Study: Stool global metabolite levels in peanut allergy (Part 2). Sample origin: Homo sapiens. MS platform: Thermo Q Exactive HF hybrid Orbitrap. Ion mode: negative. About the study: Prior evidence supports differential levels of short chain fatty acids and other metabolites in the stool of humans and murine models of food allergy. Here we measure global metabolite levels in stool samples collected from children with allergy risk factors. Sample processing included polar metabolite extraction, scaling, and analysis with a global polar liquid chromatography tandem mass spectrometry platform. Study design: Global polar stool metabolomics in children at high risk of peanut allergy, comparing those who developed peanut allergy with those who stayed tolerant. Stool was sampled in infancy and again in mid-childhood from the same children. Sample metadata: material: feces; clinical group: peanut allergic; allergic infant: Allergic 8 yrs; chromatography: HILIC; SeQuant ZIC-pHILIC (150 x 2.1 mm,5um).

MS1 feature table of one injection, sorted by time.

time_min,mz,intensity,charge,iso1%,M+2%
11.98,135.0445,5.6e4,-,-,-
11.98,96.9753,5.1e4,-,-,-
11.98,113.0236,4.3e4,-,-,-
11.98,214.0351,4.2e4,-,-,-
11.98,186.0874,4.0e4,-,-,-
11.98,316.1623,3.8e4,-,-,-
12.00,98.0236,5.3e4,-,-,-
12.00,93.0002,4.6e4,-,-,-
12.00,115.0027,4.0e4,-,-,-
12.00,150.0365,3.8e4,-,-,-
12.02,87.0077,2.1e5,-,-,-
12.02,85.0282,8.6e4,-,-,-
12.02,80.0106,8.1e4,-,-,-
12.02,129.0549,7.2e4,-,-,-
12.02,216.0119,5.8e4,-,-,-
12.02,91.0387,5.2e4,-,-,-
12.04,297.0978,1.3e5,-,-,-
12.04,287.0497,9.2e4,-,-,-
12.04,189.0400,8.7e4,-,-,-
12.04,117.0549,6.5e4,-,-,-
12.04,90.0268,6.1e4,-,-,-
12.04,225.0512,5.3e4,-,-,-
12.04,196.0246,5.3e4,-,-,-
12.04,355.0882,4.5e4,-,-,-
12.04,274.1044,4.4e4,-,-,-
12.04,112.0394,3.9e4,-,-,-
12.04,250.0068,3.8e4,-,-,-
12.06,156.0295,2.7e5,-,-,-
12.06,132.0562,1.4e5,-,-,-
12.06,142.0502,6.4e4,-,-,-
12.06,194.0041,4.1e4,-,-,-
12.06,115.0029,4.0e4,-,-,-
12.06,124.0395,3.7e4,-,-,-
12.08,188.0560,1.5e5,-,-,-
12.08,205.0712,1.4e5,-,-,-
12.08,110.9844,1.3e5,-,-,-
12.08,239.0670,1.1e5,-,-,-
12.08,202.0351,9.9e4,-,-,-
12.08,243.0508,9.8e4,-,-,-
12.08,203.0015,9.1e4,-,-,-
12.08,115.0392,7.5e4,-,-,-
12.08,185.0450,7.1e4,-,-,-
12.08,173.0451,6.1e4,-,-,-
12.08,90.9848,6.1e4,-,-,-
12.08,249.0975,5.6e4,-,-,-
12.08,96.9763,5.5e4,-,-,-
12.08,165.0186,4.8e4,-,-,-
12.08,299.0886,4.3e4,-,-,-
12.08,169.0113,3.7e4,-,-,-
12.10,93.0336,2.3e5,-,-,-
12.10,117.0743,4.1e4,-,-,-
12.13,143.1071,1.5e5,-,-,-
12.13,90.9849,9.2e4,-,-,-
12.13,132.0025,9.0e4,-,-,-
12.13,123.9014,4.8e4,-,-,-
12.13,94.9632,4.7e4,-,-,-
12.13,122.9668,4.2e4,-,-,-
12.13,198.0406,3.7e4,-,-,-
12.15,205.0348,2.3e5,-,-,-
12.15,108.0414,1.2e5,-,-,-
12.15,188.9858,1.2e5,-,-,-
12.15,115.0755,7.7e4,-,-,-
12.15,199.1698,6.1e4,-,-,-
12.15,239.0558,5.5e4,-,-,-
12.15,173.0083,4.6e4,-,-,-
12.15,172.9573,3.7e4,-,-,-
12.17,247.0933,1.4e5,-,-,-
12.17,96.9688,8.6e4,-,-,-
12.17,214.0481,6.5e4,-,-,-
12.17,166.9567,6.1e4,-,-,-
12.17,264.0509,5.0e4,-,-,-
12.17,92.0205,4.7e4,-,-,-
12.17,248.0234,3.8e4,-,-,-
12.19,114.0551,1.4e5,-,-,-
12.19,190.0352,1.4e5,-,-,-
12.19,128.0346,1.1e5,-,-,-
12.19,173.0087,3.9e4,-,-,-
12.21,216.0510,2.1e5,-,-,-
12.21,211.0244,1.6e5,-,-,-
12.21,237.0837,9.4e4,-,-,-
12.21,117.0403,7.7e4,-,-,-
12.21,165.0553,6.4e4,-,-,-
12.21,222.0766,5.3e4,-,-,-
12.21,132.0659,4.8e4,-,-,-
12.21,212.0196,4.3e4,-,-,-
12.21,190.0711,4.0e4,-,-,-
12.21,321.1412,3.8e4,-,-,-
12.21,189.0514,3.7e4,-,-,-
12.24,91.0388,5.8e4,-,-,-
12.24,92.0208,4.3e4,-,-,-
12.24,96.9751,4.1e4,-,-,-
12.24,124.0397,4.1e4,-,-,-
12.26,93.0335,1.7e5,-,-,-
12.26,195.0404,5.0e4,-,-,-
12.26,134.9606,4.7e4,-,-,-
12.26,94.9966,4.2e4,-,-,-
12.28,371.1657,1.1e5,-,-,-
12.28,87.0078,6.6e4,-,-,-
12.28,266.0670,4.3e4,-,-,-
12.28,147.0644,4.2e4,-,-,-
12.30,114.0552,1.4e5,-,-,-
12.30,258.0703,8.9e4,-,-,-
12.30,145.0499,6.6e4,-,-,-
12.30,107.8705,4.9e4,-,-,-
12.30,233.1540,4.3e4,-,-,-
12.30,129.0912,4.1e4,-,-,-
12.33,166.0537,1.2e5,-,-,-
12.33,175.0849,1.0e5,-,-,-
12.33,344.1071,9.7e4,-,-,-
12.35,101.0599,1.9e5,-,-,-
12.35,174.0459,1.6e5,-,-,-
12.35,147.0938,1.2e5,-,-,-
12.35,111.0188,9.7e4,-,-,-
12.35,203.0666,8.5e4,-,-,-
12.35,292.1148,7.5e4,-,-,-
12.35,230.0455,7.3e4,-,-,-
12.35,96.9759,6.8e4,-,-,-
12.35,116.7420,3.7e4,-,-,-
12.38,322.1250,1.4e5,-,-,-
12.38,193.0346,8.0e4,-,-,-
12.38,159.0656,7.1e4,-,-,-
12.38,171.1382,6.9e4,-,-,-
12.40,146.6068,2.4e5,-,-,-
12.40,147.4531,2.3e5,-,-,-
12.40,116.7184,2.1e5,-,-,-
12.40,117.3193,2.0e5,-,-,-
12.40,139.0006,2.0e5,-,-,-
12.40,302.0563,1.9e5,-,-,-
12.40,85.0283,1.8e5,-,-,-
12.40,131.0706,1.3e5,-,-,-
12.40,118.0446,8.5e4,-,-,-
12.40,339.0302,7.6e4,-,-,-
12.40,107.8711,3.8e4,-,-,-
12.42,132.0295,1.8e5,-,-,-
12.42,337.0227,1.5e5,-,-,-
12.42,245.1138,1.5e5,-,-,-
12.42,117.0053,1.3e5,-,-,-
12.42,115.0756,1.1e5,-,-,-
12.42,117.0314,9.2e4,-,-,-
12.42,117.0030,8.1e4,-,-,-
12.42,107.8753,3.7e4,-,-,-
12.45,317.0490,1.9e5,-,-,-
12.45,74.9896,6.6e4,-,-,-
12.45,151.0391,6.4e4,-,-,-
12.45,146.6399,5.7e4,-,-,-
12.47,341.1084,1.0e5,-,-,-
12.47,134.9603,8.8e4,-,-,-
12.47,98.0237,7.9e4,-,-,-
12.47,147.4196,6.9e4,-,-,-
12.47,220.1185,6.0e4,-,-,-
12.47,107.8722,5.4e4,-,-,-
12.49,157.1228,1.5e5,-,-,-
12.49,101.0598,1.5e5,-,-,-
12.49,121.0286,1.4e5,-,-,-
12.49,82.5025,6.1e4,-,-,-
12.49,123.0272,4.8e4,-,-,-
12.49,77.9366,3.9e4,-,-,-
12.51,131.0706,1.2e5,-,-,-
12.51,164.0710,7.5e4,-,-,-
12.51,76.9689,6.4e4,-,-,-
12.51,274.1044,5.1e4,-,-,-
12.51,112.0394,4.7e4,-,-,-
12.51,259.0456,4.0e4,-,-,-
12.53,221.9715,2.6e5,-,-,-
12.53,102.0551,1.4e5,-,-,-
12.53,96.9762,5.4e4,-,-,-
12.53,129.0549,5.2e4,-,-,-
12.53,190.0170,4.6e4,-,-,-
12.53,123.9011,4.2e4,-,-,-
12.53,105.9348,4.1e4,-,-,-
12.53,260.1251,4.0e4,-,-,-
12.55,166.0537,1.0e5,-,-,-
12.55,89.0384,7.1e4,-,-,-
12.55,157.0136,5.6e4,-,-,-
12.55,160.0244,5.5e4,-,-,-
12.55,93.0002,5.3e4,-,-,-
12.55,115.0392,5.1e4,-,-,-
12.55,103.9979,4.6e4,-,-,-
12.55,148.0429,4.0e4,-,-,-
12.57,134.9605,7.3e4,-,-,-
12.57,122.9668,5.9e4,-,-,-
12.57,139.0007,4.5e4,-,-,-
12.57,189.0397,4.0e4,-,-,-
12.57,145.0500,3.8e4,-,-,-
12.59,164.0712,7.4e4,-,-,-
12.59,91.0386,4.8e4,-,-,-
12.59,218.0125,4.7e4,-,-,-
12.59,117.0548,4.6e4,-,-,-
12.59,94.9631,4.6e4,-,-,-
12.61,156.9425,6.6e4,-,-,-
12.63,117.0412,1.6e5,-,-,-
12.63,294.0831,9.2e4,-,-,-
12.63,111.0192,7.7e4,-,-,-
12.63,129.0551,4.6e4,-,-,-
12.63,123.0275,4.0e4,-,-,-
12.65,147.0613,2.8e5,-,-,-
12.65,216.1349,8.7e4,1,8,-
12.65,167.9966,6.9e4,-,-,-
12.65,132.0297,6.1e4,-,-,-
12.67,163.0242,1.9e5,1,5,-
